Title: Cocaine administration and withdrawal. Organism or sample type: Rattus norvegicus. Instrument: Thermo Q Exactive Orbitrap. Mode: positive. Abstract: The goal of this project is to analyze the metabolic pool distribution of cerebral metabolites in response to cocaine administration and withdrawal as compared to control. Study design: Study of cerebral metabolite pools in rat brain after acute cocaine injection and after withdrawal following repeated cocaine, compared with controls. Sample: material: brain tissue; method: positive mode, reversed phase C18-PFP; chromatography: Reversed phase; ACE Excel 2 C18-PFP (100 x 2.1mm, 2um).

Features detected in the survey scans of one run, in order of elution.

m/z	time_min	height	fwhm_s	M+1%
832.5	0.61	2.7e4	6	-
226.3	0.61	2.7e4	2	-
487.6	0.61	2.5e4	7	-
546.7	0.62	9.0e4	3	-
109.0	0.62	8.1e4	3	-
159.1	0.62	7.8e4	3	-
614.7	0.62	7.7e4	2	-
530.7	0.62	6.7e4	2	-
374.9	0.62	6.6e4	2	-
782.5	0.62	6.5e4	3	-
662.6	0.62	6.4e4	3	-
571.8	0.62	5.5e4	4	54
716.4	0.62	5.4e4	4	-
678.7	0.62	4.4e4	4	-
746.5	0.62	4.3e4	4	-
360.8	0.62	3.9e4	2	-
81.2	0.62	3.6e4	4	-
528.9	0.62	3.5e4	2	-
986.1	0.62	3.4e4	4	-
514.7	0.62	3.4e4	4	-
892.5	0.62	3.1e4	2	-
989.4	0.62	3.0e4	3	-
707.6	0.62	2.7e4	5	-
646.7	0.62	1.1e5	2	45
630.6	0.62	1.0e5	2	-
310.9	0.62	8.3e4	3	-
594.6	0.62	8.2e4	3	43
698.6	0.62	7.9e4	2	-
442.7	0.62	7.4e4	3	-
730.6	0.62	6.5e4	3	-
682.6	0.62	6.4e4	3	-
276.9	0.62	5.7e4	2	-
632.4	0.62	5.5e4	2	-
344.8	0.62	4.9e4	3	-
671.7	0.62	4.8e4	4	-
428.8	0.62	4.7e4	3	-
97.1	0.62	4.4e4	6	-
882.5	0.62	4.1e4	3	-
610.7	0.62	4.0e4	4	-
750.5	0.62	3.9e4	2	-
898.3	0.62	3.8e4	5	-
662.0	0.62	3.7e4	3	-
446.9	0.62	3.3e4	3	-
503.7	0.62	3.2e4	3	-
577.9	0.62	3.1e4	5	-
700.4	0.62	3.0e4	4	-
581.6	0.62	3.0e4	2	-
171.0	0.63	1.0e5	5	-
394.7	0.63	7.9e4	2	-
587.9	0.63	5.8e4	3	-
451.8	0.63	5.6e4	3	-
798.5	0.63	5.6e4	5	75
512.7	0.63	5.5e4	2	-
663.6	0.63	5.2e4	4	-
664.7	0.63	5.1e4	2	-
596.6	0.63	4.8e4	3	-
580.7	0.63	4.5e4	3	-
227.2	0.63	4.4e4	4	-
621.7	0.63	4.3e4	4	-
588.8	0.63	4.1e4	4	-
902.9	0.63	4.0e4	4	-
657.6	0.63	4.0e4	3	-
762.5	0.63	3.9e4	5	-
467.8	0.63	3.8e4	6	-
842.8	0.63	3.5e4	3	-
863.0	0.63	3.5e4	2	-
960.9	0.63	3.5e4	4	-
978.3	0.63	3.3e4	5	-
586.7	0.63	3.1e4	5	-
556.7	0.63	3.1e4	6	-
642.3	0.63	3.1e4	5	-
944.4	0.63	3.1e4	4	-
987.5	0.63	3.0e4	3	-
723.6	0.63	2.8e4	4	-
498.7	0.63	2.5e4	3	-
178.2	0.64	1.1e5	4	-
232.1	0.64	8.6e4	3	-
810.8	0.64	8.4e4	3	-
871.8	0.64	8.1e4	3	56
853.6	0.64	7.8e4	1	-
934.4	0.64	7.2e4	2	95
863.8	0.64	7.2e4	2	-
974.3	0.64	7.1e4	2	-
909.3	0.64	7.0e4	2	-
868.4	0.64	6.7e4	2	78
709.6	0.64	6.3e4	3	37
742.2	0.64	6.3e4	3	-
878.4	0.64	6.3e4	2	-
607.9	0.64	6.2e4	3	-
937.8	0.64	6.2e4	3	-
564.8	0.64	6.1e4	3	57
822.7	0.64	6.1e4	3	-
964.7	0.64	6.0e4	2	-
774.8	0.64	6.0e4	2	-
829.0	0.64	5.9e4	2	-
892.1	0.64	5.8e4	2	-
951.4	0.64	5.8e4	2	83
741.4	0.64	5.8e4	3	-
541.8	0.64	5.8e4	3	-
759.4	0.64	5.7e4	3	-
538.8	0.64	5.7e4	3	-
884.7	0.64	5.6e4	3	-
905.0	0.64	5.5e4	3	-
940.6	0.64	5.4e4	4	-
946.4	0.64	5.3e4	3	-
715.7	0.64	5.3e4	2	-
915.0	0.64	5.3e4	2	88
768.8	0.64	5.2e4	3	-
629.4	0.64	5.2e4	2	-
757.8	0.64	5.2e4	2	-
591.9	0.64	5.2e4	2	-
519.9	0.64	5.2e4	4	-
950.3	0.64	5.2e4	1	-
689.5	0.64	5.2e4	3	-
956.9	0.64	5.2e4	3	81
970.2	0.64	5.1e4	5	-
683.6	0.64	5.1e4	4	-
851.6	0.64	5.1e4	4	-
831.0	0.64	5.1e4	3	-
870.8	0.64	5.0e4	2	-
691.8	0.64	5.0e4	3	-
666.8	0.64	5.0e4	4	-
690.6	0.64	5.0e4	3	-
645.5	0.64	5.0e4	3	-
675.9	0.64	5.0e4	3	-
602.9	0.64	4.9e4	2	-
981.1	0.64	4.9e4	3	-
783.3	0.64	4.9e4	2	-
641.6	0.64	4.8e4	5	-
985.2	0.64	4.8e4	3	-
753.8	0.64	4.7e4	3	-
780.4	0.64	4.6e4	3	-
613.9	0.64	4.6e4	3	-
582.8	0.64	4.5e4	3	-
955.8	0.64	4.5e4	3	-
612.9	0.64	4.5e4	6	-
797.5	0.64	4.4e4	3	-
536.9	0.64	4.4e4	3	-
668.9	0.64	4.2e4	2	-
597.6	0.64	4.2e4	3	-
755.7	0.64	4.2e4	4	-
751.7	0.64	4.2e4	4	-
881.8	0.64	4.2e4	4	-
616.5	0.64	4.1e4	5	-
816.7	0.64	4.1e4	4	-
420.0	0.64	4.1e4	3	-
874.6	0.64	4.0e4	3	82
893.8	0.64	4.0e4	3	-
619.9	0.64	4.0e4	4	-
548.8	0.64	3.9e4	4	-
530.1	0.64	3.9e4	3	-
611.6	0.64	3.8e4	3	-
896.8	0.64	3.8e4	3	-
605.6	0.64	3.8e4	6	-
601.4	0.64	3.8e4	3	-
584.8	0.64	3.8e4	3	-
790.0	0.64	3.8e4	2	69
754.8	0.64	3.8e4	3	-
569.2	0.64	3.8e4	3	-
510.0	0.64	3.8e4	3	-
200.2	0.64	3.7e4	7	-
665.9	0.64	3.7e4	8	-
604.7	0.64	3.7e4	4	-
669.9	0.64	3.7e4	4	-
865.8	0.64	3.7e4	2	83
793.5	0.64	3.7e4	5	-
516.5	0.64	3.6e4	4	-
598.5	0.64	3.6e4	6	-
540.6	0.64	3.6e4	3	-
751.1	0.64	3.5e4	5	-
513.6	0.64	3.4e4	3	-
678.1	0.64	3.4e4	3	-
638.9	0.64	3.4e4	3	-
701.2	0.64	3.3e4	5	-
617.6	0.64	3.3e4	5	-
740.6	0.64	3.2e4	5	-
637.5	0.64	3.1e4	3	-
649.6	0.64	3.0e4	2	-
573.7	0.64	2.9e4	4	-
446.0	0.64	2.8e4	2	-
466.7	0.64	2.8e4	2	-
726.9	0.64	2.7e4	3	-
504.7	0.64	2.7e4	4	-
826.8	0.64	2.7e4	3	-
623.7	0.64	2.7e4	3	-
554.1	0.64	2.7e4	3	-
352.0	0.64	2.7e4	3	-
246.3	0.64	1.1e5	1	-
114.2	0.64	8.6e4	1	-
824.9	0.64	7.5e4	3	-
852.3	0.64	7.3e4	1	-
813.0	0.64	6.8e4	2	-
899.4	0.64	6.7e4	3	-
900.5	0.64	6.7e4	2	-
877.1	0.64	6.7e4	2	-
990.8	0.64	6.4e4	3	69
891.6	0.64	6.4e4	4	-
732.7	0.64	6.3e4	3	-
885.5	0.64	6.3e4	3	-
828.4	0.64	6.3e4	3	-
